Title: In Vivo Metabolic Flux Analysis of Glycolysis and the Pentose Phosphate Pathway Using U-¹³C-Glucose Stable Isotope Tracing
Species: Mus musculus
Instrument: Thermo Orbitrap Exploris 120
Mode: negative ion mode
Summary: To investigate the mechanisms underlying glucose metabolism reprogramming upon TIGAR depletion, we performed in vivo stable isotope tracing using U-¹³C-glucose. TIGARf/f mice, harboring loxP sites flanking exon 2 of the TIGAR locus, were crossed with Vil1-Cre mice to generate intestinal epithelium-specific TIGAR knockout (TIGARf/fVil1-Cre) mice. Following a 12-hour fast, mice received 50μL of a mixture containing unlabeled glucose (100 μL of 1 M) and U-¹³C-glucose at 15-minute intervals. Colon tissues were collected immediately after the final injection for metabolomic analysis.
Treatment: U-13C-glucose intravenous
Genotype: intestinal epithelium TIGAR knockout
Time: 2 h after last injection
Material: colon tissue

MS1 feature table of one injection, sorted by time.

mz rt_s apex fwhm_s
259.7602 203 2.6e5 1
423.5793 203 2.4e5 2
172.8321 203 4.6e5 4
260.7592 203 2.7e5 1
258.7623 203 2.5e5 2
182.8565 203 1.4e6 1
280.7849 203 7.3e5 1
112.0517 203 6.2e5 14
278.7842 203 4.7e5 2
276.7843 203 3.4e5 2
282.7820 203 2.4e5 2
277.7851 204 5.1e5 2
282.7869 204 3.9e5 2
230.8011 204 1.4e6 4
233.7998 204 1.3e6 4
232.8017 204 1.1e6 4
138.8901 204 8.9e5 11
236.8043 204 8.8e5 4
274.7862 204 4.7e5 3
176.8260 204 2.4e5 5
182.8566 204 2.3e6 1
236.7994 204 2.1e6 4
203.0866 204 1.4e6 10
228.8037 204 1.3e6 4
146.8668 204 1.0e6 9
238.8014 204 9.2e5 4
144.8697 204 8.5e5 9
201.0710 204 7.6e5 10
157.9083 204 6.2e5 5
162.8390 204 5.9e5 2
108.9020 204 3.9e5 8
235.7968 204 3.4e5 5
92.9280 205 1.7e6 4
231.8028 205 1.4e6 4
184.8586 205 9.9e5 6
216.8538 205 8.1e5 4
238.7965 205 6.3e5 4
162.8378 205 3.7e5 3
142.9986 205 4.7e5 8
148.8638 205 3.9e5 9
194.9058 205 1.8e6 3
164.8343 205 5.2e5 2
120.0316 205 2.4e5 44
128.0353 206 1.6e6 2
178.8563 206 1.1e6 9
181.8572 206 1.0e6 9
306.0766 206 4.1e5 8
179.8571 206 1.7e6 8
167.0211 206 7.1e5 3
215.0328 206 3.5e5 3
252.8807 206 3.2e5 9
350.1092 206 3.0e5 8
116.9285 206 1.9e6 2
234.7986 206 7.9e5 3
173.0091 206 5.6e5 9
221.0529 206 4.7e5 3
180.8559 206 1.8e6 5
217.0830 206 1.2e6 3
131.8900 206 1.0e6 8
218.0863 206 4.1e5 2
133.8871 206 3.9e5 3
159.9393 206 3.6e5 7
219.0897 206 3.3e5 2
164.8343 207 7.0e5 6
163.8365 207 5.3e5 2
152.9367 207 4.1e5 11
142.9729 207 3.1e5 5
228.9934 207 3.0e5 4
127.8736 207 2.7e5 6
117.9287 207 2.7e5 4
220.0930 207 5.6e5 2
217.0484 207 5.1e5 3
70.9461 207 3.9e5 3
258.9210 207 3.1e5 5
99.9258 207 1.6e6 5
163.8422 207 1.4e6 4
322.1144 207 1.2e6 3
198.9543 207 7.3e5 6
238.9128 207 4.0e5 6
255.8373 207 3.8e5 8
836.6743 207 2.8e5 4
160.8420 208 6.1e5 7
203.0822 208 4.7e5 6
96.9696 208 3.1e5 5
260.8389 208 3.0e5 5
193.8136 208 3.0e5 8
87.0087 208 2.9e5 5
178.0720 208 2.8e5 6
219.0455 208 2.4e5 3
80.9652 208 1.2e6 5
396.9875 208 3.1e5 4
258.8369 209 6.3e5 5
163.8447 209 4.9e5 7
252.8383 209 3.9e5 5
254.8361 209 2.8e5 8
140.9759 209 2.6e5 6
394.9902 209 7.2e5 4
163.8358 209 5.5e5 5
838.0055 209 3.7e5 2
197.9579 209 2.7e5 3
195.9761 209 2.4e5 5
337.0443 209 1.8e6 3
162.8471 209 4.3e5 2
277.0510 209 3.7e5 3
239.0773 209 4.6e5 6
111.0088 209 3.1e5 7
129.8706 209 2.5e5 2
129.8930 210 9.0e5 8
275.0540 210 7.5e5 5
276.9316 210 5.2e5 6
256.8363 210 3.6e5 9
129.0194 210 7.4e5 6
191.0198 210 6.4e5 7
114.9493 210 3.8e5 6
303.2329 210 3.2e5 4
116.0717 210 3.0e5 4
312.9084 210 2.7e5 4
85.0295 210 2.5e5 6
180.8559 210 1.5e6 2
184.8586 210 1.1e6 3
226.9964 210 9.5e5 8
163.8364 210 6.4e5 4
234.7986 210 6.1e5 2
99.0088 210 4.6e5 8
130.0874 210 3.4e5 9
348.8772 210 2.7e5 3
257.8376 210 2.5e5 7
250.8800 210 2.4e5 7
354.8761 210 3.5e5 4
96.9221 210 2.5e5 4
164.8370 211 2.1e6 1
162.8452 211 9.1e5 3
194.9058 211 1.8e6 2
92.9280 211 1.8e6 4
170.8294 211 1.7e6 9
179.8571 211 1.6e6 2
92.0345 211 1.2e6 8
74.0247 211 3.2e5 6
195.9058 211 3.0e5 4
163.8424 211 1.4e6 2
94.9251 211 1.2e6 5
163.8449 211 6.4e5 2
162.8470 211 5.0e5 3
302.0552 211 3.3e5 3
110.8990 211 2.9e5 2
155.9111 212 8.7e5 4
108.9020 212 3.2e5 2
350.8751 212 3.0e5 4
351.8763 212 2.8e5 4
168.9893 212 4.3e5 32
236.7957 212 4.3e5 2
305.2486 212 2.7e5 9
282.7820 212 2.5e5 2
280.7850 212 7.5e5 2
278.7843 212 5.3e5 1
134.0473 212 5.0e5 12
274.7862 212 4.7e5 2
277.7851 212 4.5e5 2
276.7842 212 3.6e5 2
279.7854 212 2.6e5 2
352.8749 212 2.5e5 4
282.7869 212 2.5e5 2
234.7987 212 1.2e6 2
232.8018 212 1.1e6 2
228.8037 212 9.9e5 2
168.8361 212 8.6e5 3
235.8000 212 7.9e5 4
238.8014 212 7.5e5 2
232.7984 212 6.5e5 3
238.7965 212 6.0e5 3
165.8420 212 4.9e5 2
154.9338 212 3.5e5 1
260.7593 212 2.8e5 1
294.7085 213 1.7e6 1
153.8686 213 1.6e6 2
292.7120 213 1.2e6 2
155.8656 213 1.1e6 2
197.8079 213 1.0e6 6
195.8108 213 8.8e5 11
296.7052 213 8.5e5 2
290.7156 213 6.8e5 1
199.8050 213 6.2e5 4
295.7071 213 5.6e5 2
298.7021 213 3.3e5 1
146.0459 213 3.0e5 3
258.7622 213 2.8e5 1
157.8627 213 2.4e5 1
297.7033 213 2.4e5 1
293.7103 213 6.6e5 2
234.8199 213 5.9e5 1
291.7134 213 3.7e5 1
141.0169 213 7.6e5 2
189.8817 213 2.4e5 1
170.8333 214 1.8e6 4
169.8314 214 1.0e6 2
187.8847 214 6.5e5 1
190.8593 214 3.5e5 4
192.8563 214 2.6e5 4
168.8362 214 1.1e6 1
146.8634 214 2.6e5 4
176.9811 214 2.5e5 9
170.8332 215 1.8e6 3
172.8302 215 9.0e5 8
211.9292 215 7.8e5 7
144.8664 215 3.7e5 2
194.9058 215 3.6e5 1
102.0561 215 3.0e5 3
112.0516 215 5.5e5 1
174.8290 215 3.7e5 5
98.9490 215 2.6e5 4
187.8848 215 7.9e5 4
189.8818 216 5.3e5 4
143.8949 216 2.8e5 5
191.9838 216 7.4e5 9
217.0030 216 1.1e6 9
240.8708 216 2.8e5 5
202.0289 216 2.5e5 11
92.9280 217 3.6e5 3
190.9860 217 2.8e5 9
203.0231 217 6.3e5 14
160.9355 217 3.5e5 6
98.9491 217 2.4e5 5
236.9713 218 1.8e6 8
117.9287 218 6.2e5 1
114.9341 218 3.1e5 4
159.9392 218 3.0e5 5
195.9058 218 2.6e5 3
112.0517 218 5.3e5 5
194.9058 218 1.6e6 3
218.9583 218 2.5e5 9
265.1479 218 2.4e5 6
158.9391 219 1.8e6 5
167.0132 219 4.2e5 2
85.0043 219 3.3e5 6
114.9493 219 3.0e5 6
142.9986 219 3.2e5 2
215.0328 219 2.7e5 1
185.0220 219 1.8e6 2
129.0194 219 5.6e5 2
441.2031 219 3.6e5 8
221.0529 219 3.4e5 1
132.9464 219 3.3e5 7
92.0345 219 8.9e5 1
179.0561 219 2.7e5 10
110.9853 219 2.4e5 2
208.1190 220 1.5e6 1
92.0345 220 1.0e6 4
204.1241 220 4.7e5 1
396.2180 220 3.0e5 2
119.0170 220 2.9e5 1
221.0307 220 2.4e5 1
141.0170 220 1.9e6 8
980.7414 221 4.6e5 7
604.8653 221 2.8e5 9
588.8340 222 5.2e5 10
332.9529 222 5.6e5 11
433.9255 222 2.6e5 8
748.8489 222 1.2e6 3
203.0866 222 9.1e5 4
71.8755 222 8.7e5 3
846.8262 222 8.3e5 4
552.8944 222 8.3e5 3
299.0025 222 7.2e5 9
494.9565 222 5.9e5 8
944.8034 222 5.9e5 3
408.9113 222 4.1e5 9
530.9042 222 3.5e5 8
328.9005 222 3.2e5 4
650.8715 223 1.4e6 4
454.9175 223 9.9e5 4
1038.7834 223 9.5e5 3
686.8109 223 9.2e5 9
356.9411 223 7.9e5 4
784.7880 223 7.2e5 8
528.9068 223 6.1e5 9
201.0710 223 5.2e5 3
82.7619 223 4.8e5 3
982.7403 223 4.7e5 6
310.9344 223 4.6e5 8
72.0975 223 3.8e5 3
1042.7803 223 3.6e5 3
338.9291 223 2.8e5 5
883.7681 223 2.7e5 1
823.8363 223 2.5e5 6
202.0788 223 1.8e6 4
142.9752 223 3.5e5 4
430.9298 223 4.6e5 9
436.9062 223 2.7e5 4
728.8791 223 2.7e5 8
396.9794 224 6.9e5 8
506.8883 224 3.8e5 10
141.0169 224 1.5e6 1
884.7631 224 4.4e5 8
531.9024 225 4.0e5 7
529.9046 225 1.4e6 8
333.9507 225 1.0e6 11
630.9018 225 3.6e5 8
431.9275 225 1.4e6 9
882.7648 225 5.8e5 8
532.9250 225 3.6e5 8
434.9479 225 6.5e5 9
223.0823 226 3.0e5 3
112.0517 226 6.4e5 18
336.9710 226 8.4e5 9
590.8320 226 2.5e5 11
141.0169 226 2.2e6 2
238.9939 226 4.7e5 5
236.9712 227 1.6e6 4
88.0404 227 5.7e5 5
141.0170 228 2.1e6 5
88.0404 228 6.1e5 3
208.1190 229 1.8e6 5
119.0170 229 3.7e5 5
168.9894 229 3.8e5 5
221.0307 229 3.2e5 4
164.0928 230 2.6e5 5
204.1241 230 5.0e5 7
92.0345 230 4.5e5 5
173.0567 231 3.8e5 1
396.2180 231 3.4e5 11
116.9286 231 9.7e5 3
134.0472 231 3.4e5 6
168.9893 232 3.8e5 1
103.0037 232 2.5e5 2
87.0087 233 3.8e5 3
166.0291 233 3.6e5 1
173.0568 233 1.2e6 3
242.0435 233 1.2e6 4
141.0170 233 1.6e6 2
85.0043 233 2.5e5 16
129.0193 234 9.2e5 1
117.9287 234 3.2e5 2
190.9860 234 3.0e5 13
236.9713 234 1.9e6 14
87.0087 234 5.4e5 1
166.0292 234 1.0e6 2
238.9688 234 2.8e5 17
117.9287 235 4.7e5 1
236.9529 235 2.8e5 3
154.9474 235 2.6e5 8
194.9059 235 1.2e6 2
142.9986 235 5.0e5 2
134.0472 235 3.0e5 1
117.9287 236 5.6e5 2
146.0823 236 3.4e5 1
350.1092 236 1.6e6 5
129.0194 236 1.3e6 3
87.0087 236 8.2e5 4
92.0345 236 5.5e5 12
173.0092 236 4.8e5 5
108.0294 236 4.0e5 4
183.0662 236 2.8e5 1
105.0193 237 1.9e6 5
300.0395 237 1.0e6 3
142.9986 237 7.0e5 4
203.0231 237 6.1e5 16
236.9768 237 4.4e5 17
75.0088 237 3.3e5 2
85.0295 237 2.8e5 7
179.0561 237 1.1e6 4
191.9838 237 7.4e5 17
147.0299 237 5.0e5 2
277.9843 237 2.7e5 3
146.0823 238 1.4e6 3
103.0037 238 9.8e5 4
191.0197 238 5.7e5 7
220.1191 238 4.5e5 3
129.0194 238 1.2e6 2
182.0571 238 4.5e5 3
99.0088 238 3.3e5 4
183.0663 238 6.3e5 4
149.0455 238 3.4e5 2
130.0510 238 6.8e5 3
160.9355 239 4.1e5 6
202.0263 239 5.4e5 18
166.0133 239 3.0e5 4
190.9860 239 2.7e5 4
117.9287 239 7.2e5 4
79.9573 239 4.4e5 1
159.9392 239 3.7e5 7
195.9059 239 3.2e5 2
226.9964 239 2.8e5 4
221.9844 239 2.6e5 2
194.9059 240 2.0e6 2
158.9391 240 2.3e6 9
335.0495 240 1.3e6 2
115.0037 240 9.9e5 1
168.0181 240 5.1e5 3
300.9672 240 3.5e5 4
384.9300 240 2.8e5 1
79.9573 240 2.2e6 1
592.9270 240 9.2e5 1
593.9248 240 6.1e5 1
594.9225 240 5.9e5 1
341.9162 240 4.8e5 2
290.9450 240 2.4e5 3
205.9220 241 1.2e6 1
223.9326 241 7.7e5 1
364.9628 241 3.4e5 3
574.9635 241 3.0e5 2
